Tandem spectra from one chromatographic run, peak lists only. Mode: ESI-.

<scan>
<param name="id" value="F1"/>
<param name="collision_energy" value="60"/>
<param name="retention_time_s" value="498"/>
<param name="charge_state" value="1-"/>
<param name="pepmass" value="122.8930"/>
<m_z>56.0088 60.4615 85.0429 91.1320 92.3437 112.7029</m_z>
<rel_int>15.4 15.5 16.3 15.5 100.0 17.2</rel_int>
</scan>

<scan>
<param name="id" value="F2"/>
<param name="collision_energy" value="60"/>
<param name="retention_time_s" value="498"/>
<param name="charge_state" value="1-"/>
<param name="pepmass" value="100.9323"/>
<m_z>98.0558 100.9323</m_z>
<rel_int>9.4 100.0</rel_int>
</scan>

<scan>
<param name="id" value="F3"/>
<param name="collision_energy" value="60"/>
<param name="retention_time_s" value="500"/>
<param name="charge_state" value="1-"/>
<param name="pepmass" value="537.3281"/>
<m_z>78.9575 79.9560 96.9587 149.1346 160.0547</m_z>
<rel_int>100.0 78.8 92.8 69.9 67.5</rel_int>
</scan>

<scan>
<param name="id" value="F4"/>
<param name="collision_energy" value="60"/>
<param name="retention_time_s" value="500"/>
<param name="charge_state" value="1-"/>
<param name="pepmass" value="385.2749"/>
<m_z>55.9621 135.0439 136.1755 156.8481 335.8369</m_z>
<rel_int>52.4 100.0 62.0 60.9 56.5</rel_int>
</scan>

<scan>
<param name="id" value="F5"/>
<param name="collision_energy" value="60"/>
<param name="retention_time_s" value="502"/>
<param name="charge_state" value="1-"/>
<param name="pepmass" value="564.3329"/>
<m_z>68.9315 116.0492 126.9388 144.0441 262.2015</m_z>
<rel_int>17.6 100.0 19.3 43.8 21.1</rel_int>
</scan>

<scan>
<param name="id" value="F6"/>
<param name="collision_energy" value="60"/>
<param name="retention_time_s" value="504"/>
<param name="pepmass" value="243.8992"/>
<m_z>61.9869 89.9244</m_z>
<rel_int>100.0 2.8</rel_int>
</scan>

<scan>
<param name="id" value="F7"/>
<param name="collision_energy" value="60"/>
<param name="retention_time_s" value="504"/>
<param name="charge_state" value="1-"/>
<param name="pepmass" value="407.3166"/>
<m_z>81.0332 122.0369 128.9694 238.9778</m_z>
<rel_int>100.0 87.6 89.6 80.3</rel_int>
</scan>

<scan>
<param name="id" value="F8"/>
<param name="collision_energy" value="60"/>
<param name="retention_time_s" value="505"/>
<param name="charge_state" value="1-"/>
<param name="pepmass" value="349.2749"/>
<m_z>53.3871 57.3860 74.9523 87.5031 92.3413 179.1342 275.4435</m_z>
<rel_int>41.2 31.8 47.0 40.9 100.0 43.2 43.2</rel_int>
</scan>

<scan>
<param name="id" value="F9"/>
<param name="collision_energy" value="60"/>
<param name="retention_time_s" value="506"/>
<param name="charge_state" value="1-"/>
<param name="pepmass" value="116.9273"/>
<m_z>99.9244 100.9246 116.9273</m_z>
<rel_int>100.0 11.1 13.1</rel_int>
</scan>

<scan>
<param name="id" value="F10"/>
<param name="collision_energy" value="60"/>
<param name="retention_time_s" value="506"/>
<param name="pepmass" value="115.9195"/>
<m_z>99.9244 100.9245 115.9194</m_z>
<rel_int>100.0 3.2 9.9</rel_int>
</scan>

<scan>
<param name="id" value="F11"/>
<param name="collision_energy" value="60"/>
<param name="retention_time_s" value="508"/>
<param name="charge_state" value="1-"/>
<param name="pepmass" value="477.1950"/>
<m_z>78.9576 96.9587 99.9244 114.9570 116.9272 121.9848 143.8671</m_z>
<rel_int>100.0 19.4 38.9 16.2 38.0 16.9 15.9</rel_int>
</scan>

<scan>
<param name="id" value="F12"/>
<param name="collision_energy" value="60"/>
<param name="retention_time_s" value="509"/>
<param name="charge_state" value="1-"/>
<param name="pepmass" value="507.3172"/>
<m_z>65.2839 83.6819 87.3815 92.3398 92.3448 96.9585 104.0250 110.5858 141.6184 264.8738</m_z>
<rel_int>18.7 21.5 22.2 47.7 41.7 100.0 24.6 22.5 24.2 23.8</rel_int>
</scan>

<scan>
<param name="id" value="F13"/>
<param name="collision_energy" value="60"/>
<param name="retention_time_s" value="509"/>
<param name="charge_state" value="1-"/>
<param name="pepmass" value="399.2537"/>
<m_z>99.9237 108.9818 121.0652 124.8665 149.0597 173.9352 182.8974 195.9875 197.8484</m_z>
<rel_int>20.3 18.9 28.8 17.7 100.0 20.3 18.7 19.3 21.8</rel_int>
</scan>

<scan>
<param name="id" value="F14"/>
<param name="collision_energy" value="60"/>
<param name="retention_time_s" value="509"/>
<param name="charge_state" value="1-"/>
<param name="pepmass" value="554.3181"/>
<m_z>58.2095 61.9869 92.3400 92.3451 100.8028 152.3468 312.0986</m_z>
<rel_int>2.9 100.0 8.0 5.8 3.3 3.5 3.8</rel_int>
</scan>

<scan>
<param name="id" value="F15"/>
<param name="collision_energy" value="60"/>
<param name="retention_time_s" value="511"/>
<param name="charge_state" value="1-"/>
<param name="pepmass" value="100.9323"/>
<m_z>79.0826 100.9322</m_z>
<rel_int>9.2 100.0</rel_int>
</scan>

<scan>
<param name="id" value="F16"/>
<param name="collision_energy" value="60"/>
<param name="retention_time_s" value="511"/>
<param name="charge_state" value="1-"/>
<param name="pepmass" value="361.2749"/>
<m_z>81.0332 82.9209 200.0937 303.3457</m_z>
<rel_int>100.0 94.5 88.6 85.2</rel_int>
</scan>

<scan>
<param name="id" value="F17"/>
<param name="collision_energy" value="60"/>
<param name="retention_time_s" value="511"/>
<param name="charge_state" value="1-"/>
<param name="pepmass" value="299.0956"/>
<m_z>99.9244 100.9249 100.9318 115.9195 116.9273 117.9272 132.0421 141.1642 267.0421</m_z>
<rel_int>100.0 4.0 3.3 13.2 96.1 4.0 2.9 3.5 3.4</rel_int>
</scan>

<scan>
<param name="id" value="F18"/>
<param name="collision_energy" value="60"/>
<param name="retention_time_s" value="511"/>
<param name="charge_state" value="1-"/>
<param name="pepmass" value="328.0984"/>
<m_z>57.9643 72.0734 87.9585 99.9244 110.0357 145.8329 302.9807</m_z>
<rel_int>3.9 4.2 4.0 100.0 4.8 4.6 4.1</rel_int>
</scan>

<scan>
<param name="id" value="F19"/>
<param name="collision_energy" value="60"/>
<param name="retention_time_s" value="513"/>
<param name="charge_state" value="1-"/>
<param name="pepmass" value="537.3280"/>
<m_z>52.0974 52.7772 57.4224 58.5535 92.3433 151.7506 174.8768 219.6601 389.0617 392.6147 411.9743</m_z>
<rel_int>15.6 16.0 14.1 19.8 100.0 18.9 19.6 19.7 18.5 20.3 20.7</rel_int>
</scan>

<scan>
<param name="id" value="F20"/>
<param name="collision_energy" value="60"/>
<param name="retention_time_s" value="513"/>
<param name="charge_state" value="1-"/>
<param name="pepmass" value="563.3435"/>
<m_z>60.9969 61.9869 90.0843 101.1016 300.0798 327.0414 521.0500</m_z>
<rel_int>69.8 100.0 79.8 76.8 81.4 76.7 84.7</rel_int>
</scan>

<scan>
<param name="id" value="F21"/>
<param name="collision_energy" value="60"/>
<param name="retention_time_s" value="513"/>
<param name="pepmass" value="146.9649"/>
<m_z>61.9869 87.9238</m_z>
<rel_int>100.0 2.4</rel_int>
</scan>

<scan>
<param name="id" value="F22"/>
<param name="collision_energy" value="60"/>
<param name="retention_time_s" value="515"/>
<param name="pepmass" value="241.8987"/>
<m_z>52.9268 58.9125 61.9869 69.0409 99.0202 99.9245 103.9189 104.9192 134.8932</m_z>
<rel_int>3.5 3.6 27.6 3.5 3.6 6.7 100.0 3.5 5.3</rel_int>
</scan>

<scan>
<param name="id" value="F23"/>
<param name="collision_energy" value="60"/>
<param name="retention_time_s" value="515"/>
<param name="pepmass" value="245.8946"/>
<m_z>61.9869 92.3413</m_z>
<rel_int>100.0 6.0</rel_int>
</scan>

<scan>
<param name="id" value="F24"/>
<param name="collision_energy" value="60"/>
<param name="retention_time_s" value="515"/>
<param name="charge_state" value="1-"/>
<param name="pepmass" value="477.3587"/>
<m_z>61.9870 77.9041 149.9608 198.8349 203.9436 225.7659</m_z>
<rel_int>100.0 47.2 57.2 49.9 50.8 48.6</rel_int>
</scan>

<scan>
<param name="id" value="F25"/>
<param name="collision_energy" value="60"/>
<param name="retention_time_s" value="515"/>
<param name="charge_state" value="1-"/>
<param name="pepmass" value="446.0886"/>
<m_z>54.3826 60.7184 66.8183 66.9446 92.3405 130.2719 130.5079 138.5816 196.4673 242.6570 245.8567 339.8712</m_z>
<rel_int>54.7 63.0 65.9 62.5 100.0 63.2 68.0 74.6 88.1 70.4 72.3 77.7</rel_int>
</scan>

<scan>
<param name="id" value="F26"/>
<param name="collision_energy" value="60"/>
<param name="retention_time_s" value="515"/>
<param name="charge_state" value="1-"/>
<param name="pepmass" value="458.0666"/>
<m_z>121.9656 162.8387 324.9944 396.1426</m_z>
<rel_int>64.5 100.0 61.1 59.7</rel_int>
</scan>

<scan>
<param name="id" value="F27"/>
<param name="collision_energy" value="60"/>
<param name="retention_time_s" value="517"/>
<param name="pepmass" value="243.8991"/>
<m_z>61.9870</m_z>
<rel_int>100.0</rel_int>
</scan>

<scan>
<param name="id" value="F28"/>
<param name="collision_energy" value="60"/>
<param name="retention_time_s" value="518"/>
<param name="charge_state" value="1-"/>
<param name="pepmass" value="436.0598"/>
<m_z>62.2070 82.8118 92.3392 92.3443 109.7881 114.5186 124.6774 285.3303 313.3377</m_z>
<rel_int>37.5 38.2 45.4 100.0 33.3 38.7 41.8 41.5 43.3</rel_int>
</scan>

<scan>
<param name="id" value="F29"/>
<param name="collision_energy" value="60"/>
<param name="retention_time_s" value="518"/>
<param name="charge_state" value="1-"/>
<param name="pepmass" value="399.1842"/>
<m_z>69.0171 99.9242 100.9323 115.9193 116.9274 178.9160 179.1815 184.8865 348.1524</m_z>
<rel_int>6.2 100.0 6.6 26.6 75.5 5.6 5.6 6.5 6.3</rel_int>
</scan>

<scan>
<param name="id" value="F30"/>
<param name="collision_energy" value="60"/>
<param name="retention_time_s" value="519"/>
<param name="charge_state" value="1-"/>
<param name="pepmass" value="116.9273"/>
<m_z>99.9244 100.9246 116.9272</m_z>
<rel_int>100.0 11.5 13.7</rel_int>
</scan>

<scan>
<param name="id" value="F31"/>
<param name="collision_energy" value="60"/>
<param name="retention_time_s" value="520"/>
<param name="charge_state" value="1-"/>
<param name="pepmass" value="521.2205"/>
<m_z>90.8996 99.9245 186.9695 228.9491 244.2512 446.7226</m_z>
<rel_int>42.0 100.0 66.1 53.9 53.3 68.3</rel_int>
</scan>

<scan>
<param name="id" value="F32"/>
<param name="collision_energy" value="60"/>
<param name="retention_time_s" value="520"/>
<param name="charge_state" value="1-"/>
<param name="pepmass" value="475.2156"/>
<m_z>99.9244 100.9240 100.9320 115.9195 116.9272 117.9270 196.8279</m_z>
<rel_int>89.2 2.5 2.9 15.1 100.0 2.3 2.0</rel_int>
</scan>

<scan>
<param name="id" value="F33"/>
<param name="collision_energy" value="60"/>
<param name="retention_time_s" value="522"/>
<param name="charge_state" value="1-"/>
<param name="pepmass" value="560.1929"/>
<m_z>61.9869 77.1017 78.9576 99.9243 109.0057 115.9191 116.9272 301.0988</m_z>
<rel_int>20.5 11.6 15.1 66.6 10.0 10.9 100.0 11.1</rel_int>
</scan>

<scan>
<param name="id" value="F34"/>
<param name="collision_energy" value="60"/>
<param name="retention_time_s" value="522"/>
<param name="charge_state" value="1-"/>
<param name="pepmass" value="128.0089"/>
<m_z>53.7474 55.3794 57.9111 64.7781 115.0038 120.4142</m_z>
<rel_int>78.6 100.0 77.4 77.1 82.5 87.8</rel_int>
</scan>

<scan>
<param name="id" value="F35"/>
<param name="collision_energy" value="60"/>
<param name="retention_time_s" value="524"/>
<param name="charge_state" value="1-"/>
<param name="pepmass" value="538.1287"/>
<m_z>78.9575 162.8378 162.9343 171.1193 229.8346 372.8869</m_z>
<rel_int>100.0 27.2 20.4 21.4 17.2 24.4</rel_int>
</scan>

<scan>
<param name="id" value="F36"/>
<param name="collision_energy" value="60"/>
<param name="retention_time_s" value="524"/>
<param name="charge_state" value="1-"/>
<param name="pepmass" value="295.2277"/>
<m_z>59.0125 59.4650 71.2444 72.1191 83.3845 86.3320 92.3400 92.3457 160.6201 173.8223 234.1541</m_z>
<rel_int>35.9 28.4 29.3 31.3 31.5 36.4 100.0 71.0 36.9 40.3 33.5</rel_int>
</scan>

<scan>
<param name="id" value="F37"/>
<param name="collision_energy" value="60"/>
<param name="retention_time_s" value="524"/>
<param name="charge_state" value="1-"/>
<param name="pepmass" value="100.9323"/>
<m_z>99.9244 100.9245 100.9321 100.9594</m_z>
<rel_int>100.0 9.1 5.7 3.0</rel_int>
</scan>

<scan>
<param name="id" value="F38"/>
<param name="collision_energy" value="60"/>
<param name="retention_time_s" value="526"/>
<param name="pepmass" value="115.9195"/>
<m_z>99.9244 100.9245 115.9194</m_z>
<rel_int>100.0 4.1 10.2</rel_int>
</scan>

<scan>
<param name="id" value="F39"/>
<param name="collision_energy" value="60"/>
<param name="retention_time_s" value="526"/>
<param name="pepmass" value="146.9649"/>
<m_z>61.9869 87.9238</m_z>
<rel_int>100.0 2.6</rel_int>
</scan>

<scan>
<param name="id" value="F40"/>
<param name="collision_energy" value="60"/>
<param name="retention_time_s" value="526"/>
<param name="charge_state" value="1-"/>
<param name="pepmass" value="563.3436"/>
<m_z>61.9868 78.3851 78.4357 78.9574 92.3424 114.2772 155.7999</m_z>
<rel_int>63.2 34.7 44.6 38.9 100.0 44.9 44.2</rel_int>
</scan>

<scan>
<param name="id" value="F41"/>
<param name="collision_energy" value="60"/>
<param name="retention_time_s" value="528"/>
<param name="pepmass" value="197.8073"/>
<m_z>61.9868 94.0265 97.0795 160.8410 162.8380 162.9664 165.8506</m_z>
<rel_int>35.8 6.3 5.8 34.4 100.0 5.5 6.2</rel_int>
</scan>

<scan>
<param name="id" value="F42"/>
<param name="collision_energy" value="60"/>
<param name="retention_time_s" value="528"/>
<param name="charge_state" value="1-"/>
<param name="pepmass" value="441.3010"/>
<m_z>50.0361 78.9574 81.0328 115.0344 135.0439 267.3127 374.4453</m_z>
<rel_int>17.1 100.0 18.5 17.5 20.3 19.9 17.6</rel_int>
</scan>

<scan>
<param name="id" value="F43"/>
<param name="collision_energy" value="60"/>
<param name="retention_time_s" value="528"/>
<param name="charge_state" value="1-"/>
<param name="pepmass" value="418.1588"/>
<m_z>61.9868 99.9244 100.9246 113.9171 115.9188 118.8983 174.1644</m_z>
<rel_int>6.5 100.0 7.0 3.4 4.3 48.1 3.4</rel_int>
</scan>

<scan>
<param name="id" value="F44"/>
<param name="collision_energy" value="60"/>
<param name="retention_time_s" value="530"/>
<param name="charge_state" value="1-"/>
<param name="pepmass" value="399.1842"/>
<m_z>99.9244 100.9245 100.9322 115.9194 116.9272 117.9274</m_z>
<rel_int>100.0 6.8 8.6 23.5 96.8 7.0</rel_int>
</scan>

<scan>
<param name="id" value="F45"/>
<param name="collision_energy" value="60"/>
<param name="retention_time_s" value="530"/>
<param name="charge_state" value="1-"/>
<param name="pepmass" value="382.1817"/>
<m_z>56.0752 99.9244 100.9243 115.9193 116.9274 283.9018 290.2072</m_z>
<rel_int>3.5 100.0 4.8 7.2 5.1 4.1 4.5</rel_int>
</scan>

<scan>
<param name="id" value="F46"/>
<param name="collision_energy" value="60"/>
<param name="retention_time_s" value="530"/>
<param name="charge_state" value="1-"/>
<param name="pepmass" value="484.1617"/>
<m_z>61.9870 99.9244 100.9246 100.9321 115.9194 116.9272 117.9273</m_z>
<rel_int>12.9 85.4 2.9 5.9 28.2 100.0 2.2</rel_int>
</scan>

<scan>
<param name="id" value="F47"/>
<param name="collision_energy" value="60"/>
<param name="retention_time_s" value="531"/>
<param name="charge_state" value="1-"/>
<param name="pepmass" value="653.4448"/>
<m_z>126.0281 293.9648 408.8136 458.7668 575.0750</m_z>
<rel_int>80.2 100.0 92.9 95.3 94.6</rel_int>
</scan>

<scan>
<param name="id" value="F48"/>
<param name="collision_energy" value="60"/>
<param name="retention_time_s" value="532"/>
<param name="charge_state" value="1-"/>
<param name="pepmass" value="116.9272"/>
<m_z>99.9244 100.9245 116.9272</m_z>
<rel_int>100.0 12.7 12.9</rel_int>
</scan>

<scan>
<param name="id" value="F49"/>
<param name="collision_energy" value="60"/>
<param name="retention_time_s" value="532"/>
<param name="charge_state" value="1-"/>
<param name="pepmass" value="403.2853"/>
<m_z>62.0499 82.8668 86.0335 143.0865</m_z>
<rel_int>100.0 93.3 95.5 95.3</rel_int>
</scan>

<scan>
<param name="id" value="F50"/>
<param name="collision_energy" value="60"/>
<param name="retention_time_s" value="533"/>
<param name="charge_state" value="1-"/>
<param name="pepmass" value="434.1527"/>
<m_z>67.0777 88.0667 99.9244 107.1172 172.0394 204.1774 367.7906 370.1687</m_z>
<rel_int>61.1 69.4 65.7 68.1 66.0 76.3 100.0 91.4</rel_int>
</scan>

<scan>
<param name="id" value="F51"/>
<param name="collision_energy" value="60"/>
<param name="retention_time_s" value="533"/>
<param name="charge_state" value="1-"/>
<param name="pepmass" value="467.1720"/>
<m_z>61.9870 78.9575 99.9244 119.1204 124.9315 266.8059 355.3279 384.9691 386.7240</m_z>
<rel_int>73.8 100.0 81.6 21.5 23.4 22.1 24.4 24.7 23.9</rel_int>
</scan>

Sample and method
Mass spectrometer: Thermo Q Exactive Orbitrap
Preparation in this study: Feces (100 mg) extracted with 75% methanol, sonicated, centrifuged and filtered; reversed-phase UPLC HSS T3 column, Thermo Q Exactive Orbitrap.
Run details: run type: pooled QC; material: Feces; duration: 2 weeks; chromatography: Reversed phase; ACQUITY UPLC HSS T3 (100 x 2.1mm, 1.8um)
Dataset: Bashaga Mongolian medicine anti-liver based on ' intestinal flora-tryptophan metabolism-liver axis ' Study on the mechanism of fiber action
